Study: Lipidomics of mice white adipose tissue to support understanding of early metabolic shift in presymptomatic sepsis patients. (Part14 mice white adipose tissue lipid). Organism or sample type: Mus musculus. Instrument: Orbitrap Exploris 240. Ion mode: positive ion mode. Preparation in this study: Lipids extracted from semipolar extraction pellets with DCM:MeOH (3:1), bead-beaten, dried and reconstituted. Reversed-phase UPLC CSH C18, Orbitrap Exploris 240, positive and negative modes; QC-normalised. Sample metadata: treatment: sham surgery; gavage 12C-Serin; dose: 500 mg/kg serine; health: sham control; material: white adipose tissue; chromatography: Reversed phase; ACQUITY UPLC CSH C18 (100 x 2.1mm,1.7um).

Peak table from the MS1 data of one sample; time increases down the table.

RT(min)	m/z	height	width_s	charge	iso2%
8.76	954.154	8.9e5	9	1	84
8.76	1010.216	3.5e5	8	1	91
8.76	996.200	1.8e5	8	1	85
8.78	910.217	1.9e5	12	-	-
8.78	911.218	1.8e5	12	-	-
8.79	1074.287	1.5e5	9	1	105
8.80	700.235	1.1e6	15	1	45
8.80	768.591	2.4e5	11	-	-
8.83	852.236	2.0e5	10	1	70
8.84	912.217	1.4e5	13	-	-
8.92	711.566	3.5e5	10	1	-
8.93	760.199	1.4e5	10	-	-
8.96	772.585	1.4e6	12	1	13
8.99	794.607	1.6e5	9	-	-
9.03	1104.170	1.1e6	12	1	-
9.03	1161.233	6.4e5	10	1	70
9.03	615.499	6.4e5	8	1	13
9.03	688.588	6.1e5	8	1	18
9.03	1146.215	1.4e5	7	1	80
9.04	1160.232	5.0e5	11	-	-
9.05	1132.200	3.6e5	9	1	74
9.05	658.540	2.4e5	4	1	-
9.05	646.541	1.9e5	7	1	-
9.06	798.600	2.0e5	15	-	-
9.06	699.451	1.6e5	8	1	-
9.06	661.482	1.6e5	7	1	-
9.06	746.509	1.5e5	9	1	-
9.07	656.525	3.6e5	9	1	-
9.09	810.601	3.6e5	14	1	-
9.13	954.281	3.8e5	8	1	82
9.13	982.313	3.1e5	9	1	81
9.13	968.296	1.3e5	9	1	76
9.14	714.250	4.3e5	7	1	52
9.14	1072.235	1.4e5	11	1	87
9.15	891.212	5.2e5	9	1	81
9.16	928.249	5.2e5	10	1	31
9.16	985.311	1.5e5	8	1	35
9.17	731.606	8.7e5	11	1	13
9.18	1044.203	6.0e5	15	1	97
9.18	744.590	2.2e5	12	1	-
9.18	1100.267	1.9e5	15	1	96
9.18	910.221	1.9e5	11	1	51
9.19	834.601	6.3e5	11	1	-
9.23	751.547	2.1e5	15	-	-
9.24	836.609	1.3e5	13	-	-
9.28	750.544	4.2e5	15	-	-
9.33	490.426	9.1e5	9	1	7
9.33	473.399	5.4e5	7	1	6
9.34	546.488	1.1e6	9	1	8
9.34	518.457	5.9e5	8	1	8
9.34	532.473	3.9e5	9	1	-
9.34	594.244	3.7e5	9	1	-
9.34	638.484	1.4e5	9	-	-
9.44	1194.818	6.6e5	9	1	34
9.44	1215.747	3.8e5	9	1	49
9.48	761.239	1.5e5	13	-	-
9.52	834.219	5.2e5	10	1	68
9.53	760.237	2.1e5	16	-	-
9.54	1104.170	4.4e5	12	-	-
9.55	700.528	6.3e5	10	1	18
9.55	684.547	1.5e5	9	-	-
9.56	1105.171	5.0e5	10	1	77
9.56	227.448	4.4e5	3	-	-
9.56	710.571	2.4e5	9	1	-
9.56	1160.232	2.1e5	12	1	-
9.57	847.312	1.3e6	9	1	-
9.57	703.470	3.7e5	10	1	-
9.57	228.105	2.1e5	86	-	-
9.58	859.306	3.2e5	6	-	-
9.58	1074.288	1.5e5	6	1	75
9.58	608.385	1.4e5	17	-	-
9.58	396.332	1.3e5	38	-	-
9.59	819.178	2.4e5	10	-	-
9.59	866.266	2.0e5	8	1	-
9.59	783.571	1.5e5	8	-	-
9.59	758.222	1.4e5	11	-	-
9.60	846.311	1.8e6	9	-	-
9.60	682.541	1.1e6	10	1	-
9.60	849.311	4.6e5	9	-	-
9.60	860.327	4.3e5	8	1	54
9.60	299.062	3.0e5	12	1	-
9.60	893.212	3.0e5	11	-	-
9.60	757.622	1.6e5	10	-	-
9.60	744.195	1.4e5	9	-	-
9.61	926.252	1.3e6	10	1	77
9.61	874.342	1.0e6	7	1	61
9.61	762.592	8.9e5	12	1	-
9.61	687.496	4.6e5	10	1	-
9.61	203.086	3.3e5	9	-	-
9.61	864.265	2.8e5	8	-	-
9.61	355.070	2.6e5	10	1	-
9.61	852.250	2.4e5	51	-	-
9.61	803.161	2.4e5	8	1	-
9.61	845.290	1.9e5	9	-	-
9.61	968.296	1.9e5	11	-	-
9.62	984.311	4.3e5	10	1	34
9.62	741.195	3.9e5	8	1	61
9.62	891.212	3.5e5	10	-	-
9.62	839.209	2.9e5	9	1	63
9.62	865.268	2.7e5	8	-	-
